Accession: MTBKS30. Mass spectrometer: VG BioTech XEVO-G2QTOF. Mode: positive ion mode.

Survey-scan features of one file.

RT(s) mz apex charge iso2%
208 308.099 1.4e2 - -
208 151.076 1.3e2 - -
208 130.961 1.2e2 - -
209 147.117 3.8e2 - -
209 113.059 3.8e2 - -
209 441.125 2.7e2 - -
209 95.087 2.4e2 - -
209 325.073 2.4e2 - -
209 343.082 1.5e2 - -
209 165.089 1.4e2 - -
210 121.101 1.8e2 - -
210 199.129 1.2e2 - -
212 215.074 2.7e2 - -
212 165.053 1.9e2 - -
212 181.122 1.5e2 - -
212 377.069 2.9e2 - -
212 534.189 1.7e2 - -
213 360.172 1.9e2 - -
213 709.208 1.8e2 - -
213 102.011 1.5e2 - -
213 143.039 1.3e2 - -
214 337.095 3.4e2 - -
214 130.007 3.0e2 - -
214 400.220 2.1e2 - -
214 202.951 1.6e2 - -
214 149.929 1.5e2 - -
214 205.123 1.5e2 - -
214 219.101 1.3e2 - -
215 627.156 2.0e2 - -
215 129.018 1.3e2 - -
215 421.135 3.2e2 - -
215 293.101 2.1e2 - -
215 171.994 1.6e2 - -
215 308.089 1.5e2 - -
215 209.157 1.3e2 - -
215 421.158 2.8e2 - -
215 183.100 2.1e2 - -
215 177.056 1.7e2 - -
216 225.147 1.9e2 - -
216 171.988 1.4e2 - -
216 205.087 3.4e2 - -
216 803.219 2.6e2 - -
216 265.100 2.6e2 - -
216 153.128 1.8e2 - -
216 167.107 1.6e2 - -
216 804.208 1.5e2 - -
216 154.987 1.5e2 - -
216 425.151 1.4e2 - -
216 419.172 1.2e2 - -
216 265.107 3.0e2 - -
216 781.224 2.3e2 1 -
216 147.117 1.8e2 - -
216 476.312 1.2e2 - -
216 355.099 3.2e2 - -
216 345.140 3.0e2 - -
216 497.224 1.4e2 - -
216 427.168 1.4e2 - -
216 665.253 1.4e2 - -
217 169.977 2.3e2 - -
217 409.119 2.2e2 - -
217 235.101 1.9e2 - -
217 781.245 1.7e2 - -
217 141.958 1.5e2 - -
217 182.982 1.4e2 - -
217 209.151 2.5e2 - -
217 186.962 1.9e2 - -
217 251.163 1.4e2 - -
217 127.075 1.3e2 - -
217 803.201 3.6e2 - -
217 409.126 1.9e2 - -
217 129.017 1.4e2 - -
217 149.928 1.3e2 - -
218 709.194 1.4e2 - -
218 186.957 2.8e2 - -
218 191.144 2.7e2 - -
218 535.178 1.3e2 - -
218 112.017 1.5e2 - -
218 401.170 1.8e2 - -
218 871.229 1.2e2 - -
219 834.287 1.7e2 - -
219 443.291 1.6e2 - -
220 110.020 3.7e2 - -
220 443.304 1.8e2 - -
220 233.090 1.8e2 - -
220 225.111 1.5e2 - -
221 130.006 2.0e2 - -
221 369.128 1.8e2 - -
221 182.986 1.5e2 - -
221 223.137 1.2e2 - -
221 449.108 3.7e2 1 -
221 455.137 3.3e2 - -
221 183.138 1.6e2 - -
221 148.059 1.5e2 - -
221 207.143 2.4e2 - -
221 625.166 2.0e2 - -
221 466.107 2.0e2 - -
222 369.114 4.2e2 - -
222 534.677 2.6e2 - -
222 207.103 1.6e2 - -
222 167.106 3.6e2 - -
222 434.199 2.3e2 - -
222 425.165 2.1e2 - -
223 219.148 3.3e2 - -
223 319.043 2.3e2 - -
223 102.013 2.1e2 - -
223 209.156 1.4e2 - -
223 387.203 1.2e2 - -
223 834.261 1.2e2 - -
223 211.135 1.2e2 - -
223 549.166 2.4e2 - -
223 455.121 2.1e2 - -
223 128.947 1.8e2 - -
223 506.101 1.6e2 - -
223 432.260 1.5e2 - -
223 209.118 1.2e2 - -
224 143.038 1.8e2 - -
224 527.124 1.4e2 - -
224 528.112 1.2e2 - -
224 373.072 3.0e2 - -
224 934.240 2.7e2 - -
225 110.017 2.0e2 - -
225 526.616 1.8e2 - -
225 355.095 1.8e2 - -
225 526.610 2.8e2 - -
225 139.039 1.3e2 - -
225 148.060 2.3e2 - -
225 629.150 2.2e2 1 -
226 387.203 2.4e2 - -
226 208.137 1.2e2 - -
226 534.673 1.2e2 - -
226 189.126 4.1e2 - -
226 433.149 3.1e2 1 -
226 401.157 1.4e2 - -
226 154.989 1.3e2 - -
227 107.085 2.4e2 - -
229 147.932 1.7e2 - -
229 325.070 2.8e2 - -
229 837.288 1.4e2 - -
230 283.061 2.4e2 - -
230 186.956 1.8e2 - -
230 359.157 1.8e2 - -
230 167.108 1.5e2 - -
230 135.118 1.3e2 - -
230 130.007 3.7e2 - -
230 533.263 3.5e2 - -
230 285.133 2.4e2 - -
230 113.964 1.5e2 - -
230 141.092 1.5e2 - -
231 151.113 1.5e2 - -
231 651.218 2.4e2 - -
231 355.109 2.2e2 - -
231 369.110 2.1e2 - -
231 623.269 2.0e2 - -
231 199.987 1.4e2 - -
232 325.066 3.0e2 - -
232 128.950 2.5e2 - -
232 112.017 2.0e2 - -
232 446.180 1.5e2 - -
232 564.356 1.4e2 - -
232 355.148 1.4e2 - -
232 171.992 2.1e2 - -
232 123.079 1.6e2 - -
232 161.131 1.6e2 - -
232 183.099 1.5e2 - -
232 443.223 1.3e2 - -
233 208.139 2.1e2 - -
233 369.191 2.0e2 - -
233 215.127 1.2e2 - -
234 186.953 1.7e2 - -
234 443.208 1.4e2 - -
234 407.076 1.3e2 - -
235 649.105 1.2e2 - -
235 130.005 2.4e2 - -
235 483.197 1.9e2 - -
236 429.172 3.1e2 - -
236 563.165 2.6e2 - -
236 512.197 1.3e2 - -
238 533.263 3.4e2 - -
238 251.130 1.3e2 - -
238 253.140 1.6e2 - -
238 199.131 1.4e2 - -
238 633.201 1.4e2 - -
239 223.136 1.7e2 - -
239 195.139 1.4e2 - -
239 188.958 1.4e2 - -
239 650.206 1.4e2 - -
239 271.155 1.8e2 - -
239 182.985 1.7e2 - -
239 227.162 1.6e2 - -
239 153.128 1.4e2 - -
239 171.994 2.2e2 - -
239 135.081 1.8e2 - -
239 143.041 1.6e2 - -
239 149.931 1.6e2 - -
239 147.116 1.5e2 - -
239 155.105 1.3e2 - -
240 206.078 2.5e2 - -
240 544.166 2.2e2 - -
240 489.166 1.9e2 - -
240 181.123 1.8e2 - -
240 171.988 1.6e2 - -
240 169.085 1.4e2 - -
240 583.166 1.8e2 - -
240 251.165 1.4e2 - -
240 465.093 2.8e2 - -
240 486.233 1.7e2 - -
241 836.293 3.1e2 1 -
241 599.203 2.1e2 - -
241 159.960 1.2e2 - -
241 235.178 1.2e2 - -
241 112.016 2.1e2 - -
241 235.171 1.4e2 - -
241 154.988 1.2e2 - -
241 371.200 2.8e2 - -
241 734.125 2.4e2 - -
241 572.285 1.9e2 - -
241 235.133 1.8e2 - -
241 143.037 1.5e2 - -
241 129.018 1.5e2 - -
241 147.930 1.3e2 - -
241 355.104 2.2e2 - -
241 857.337 1.4e2 - -
242 186.957 2.6e2 - -
242 116.068 1.4e2 - -
242 130.967 2.4e2 - -
242 284.124 2.0e2 - -
242 154.992 1.8e2 - -
242 284.136 1.7e2 - -
242 371.209 2.1e2 - -
242 129.127 2.0e2 - -
242 917.170 1.6e2 - -
242 733.926 3.5e2 - -
243 141.090 1.4e2 - -
243 734.137 1.4e2 - -
243 733.728 2.8e2 - -
243 169.976 2.8e2 - -
243 130.009 2.6e2 - -
243 141.959 1.5e2 - -
243 573.277 1.9e2 - -
243 171.149 1.5e2 - -
244 225.151 2.3e2 - -
245 302.046 3.6e2 - -
246 211.168 3.9e2 - -
246 227.166 2.7e2 - -
246 128.947 1.8e2 - -
246 137.096 1.8e2 - -
246 145.049 1.2e2 - -
248 133.102 3.4e2 - -
248 182.984 3.4e2 - -
248 899.192 2.3e2 - -
248 314.142 1.4e2 - -
248 179.106 1.2e2 - -
249 447.093 3.6e2 - -
249 193.157 3.1e2 - -
249 289.060 2.4e2 - -
249 181.122 3.4e2 - -
249 292.158 2.1e2 - -
249 643.182 2.0e2 - -
249 199.986 1.6e2 - -
250 476.191 1.4e2 - -
250 184.985 2.4e2 - -
251 154.988 1.8e2 - -
251 186.952 1.7e2 - -
251 224.165 1.7e2 - -
251 420.150 1.4e2 - -
251 672.171 1.3e2 - -
251 153.125 1.3e2 - -
251 130.008 3.5e2 - -
251 653.158 3.0e2 - -
251 221.157 2.2e2 - -
251 183.138 1.7e2 - -
251 202.948 1.2e2 - -
252 596.178 2.6e2 - -
252 411.147 2.0e2 - -
252 215.107 1.5e2 - -
252 130.965 3.5e2 - -
252 344.149 2.7e2 - -
252 163.037 2.3e2 - -
252 506.202 1.6e2 - -
252 155.106 1.3e2 - -
253 163.110 1.8e2 - -
253 211.132 1.3e2 - -
253 613.196 3.5e2 - -
253 233.119 2.7e2 - -
253 225.147 2.4e2 - -
253 466.106 2.3e2 - -
253 251.133 1.5e2 - -
253 130.004 2.4e2 - -
253 128.946 2.0e2 - -
253 225.112 1.7e2 - -
253 148.059 1.4e2 - -
255 130.050 1.6e2 - -
255 357.100 1.2e2 - -
256 109.099 2.4e2 - -
256 171.991 1.8e2 - -
256 233.152 1.4e2 - -
256 141.092 3.4e2 - -
257 405.126 2.9e2 - -
257 197.117 2.8e2 - -
257 530.204 2.9e2 - -
257 409.156 2.4e2 - -
257 493.186 2.1e2 - -
257 501.203 1.8e2 - -
257 501.220 1.8e2 - -
257 193.161 1.6e2 - -
257 197.122 1.5e2 - -
257 147.042 1.2e2 - -
258 547.217 2.5e2 - -
258 235.134 1.5e2 - -
258 372.191 1.3e2 - -
258 582.200 1.3e2 - -
258 199.986 1.2e2 - -
259 530.222 3.0e2 - -
259 630.198 1.3e2 - -
260 650.222 3.4e2 - -
260 233.122 2.6e2 - -
260 147.930 1.7e2 - -
260 401.161 2.8e2 - -
260 465.097 1.6e2 - -
260 107.084 1.6e2 - -
260 121.100 1.2e2 - -
261 405.128 3.5e2 - -
261 110.021 3.2e2 - -
261 483.205 3.0e2 - -
261 169.976 2.9e2 - -
261 410.168 2.7e2 - -
261 125.096 1.2e2 - -
261 450.125 2.9e2 - -
261 207.135 2.8e2 - -
261 149.132 2.4e2 - -
261 251.133 1.7e2 - -
263 130.006 3.2e2 - -
263 149.129 2.2e2 - -
263 424.121 1.5e2 - -
264 269.133 2.2e2 - -
264 181.120 2.1e2 - -
264 563.187 2.1e2 - -
264 224.162 1.6e2 - -
264 237.151 1.6e2 - -
264 225.153 1.5e2 - -
264 235.167 1.2e2 - -
265 787.220 2.9e2 1 -
265 186.956 1.9e2 - -
265 153.126 1.7e2 - -
265 476.241 1.5e2 1 -
265 606.244 1.3e2 - -
265 253.140 1.2e2 - -
265 579.189 3.1e2 - -
265 375.231 2.3e2 - -
265 195.136 1.8e2 - -
265 744.934 1.2e2 - -
266 163.034 1.9e2 - -
266 123.079 1.5e2 - -
266 469.149 3.6e2 - -
266 448.218 2.6e2 - -
266 182.985 2.0e2 - -
266 179.106 1.5e2 - -
266 579.169 1.2e2 - -
267 744.735 2.1e2 - -
267 499.196 1.6e2 - -
267 413.187 1.6e2 - -
267 355.106 1.3e2 - -
267 527.188 1.2e2 - -
267 151.111 2.9e2 - -
267 128.951 2.7e2 - -
267 149.129 1.9e2 - -
267 186.953 1.8e2 - -
267 836.294 1.3e2 - -
267 147.117 1.3e2 - -
267 195.141 1.3e2 - -
268 583.222 2.6e2 - -
268 128.948 2.6e2 - -
268 565.198 2.7e2 - -
268 163.042 1.6e2 - -
269 565.211 2.6e2 - -
269 169.977 2.5e2 - -
269 835.299 2.0e2 - -
269 237.148 1.6e2 - -
269 153.126 1.3e2 - -
270 611.166 1.6e2 - -
270 627.188 1.5e2 - -
272 193.158 4.1e2 - -
272 424.110 2.4e2 - -
272 414.246 2.2e2 - -
272 627.168 2.1e2 - -
272 417.275 2.1e2 - -
272 606.274 2.0e2 - -
272 425.118 1.9e2 - -
273 371.198 4.0e2 - -
273 450.118 2.6e2 - -
273 424.121 2.3e2 - -
273 135.080 2.2e2 - -
273 119.083 1.2e2 - -
273 777.249 3.1e2 - -
274 235.130 1.8e2 - -
274 624.300 1.5e2 - -
274 112.019 1.4e2 - -
274 193.116 1.2e2 - -
274 130.050 1.8e2 - -
274 147.116 1.2e2 - -
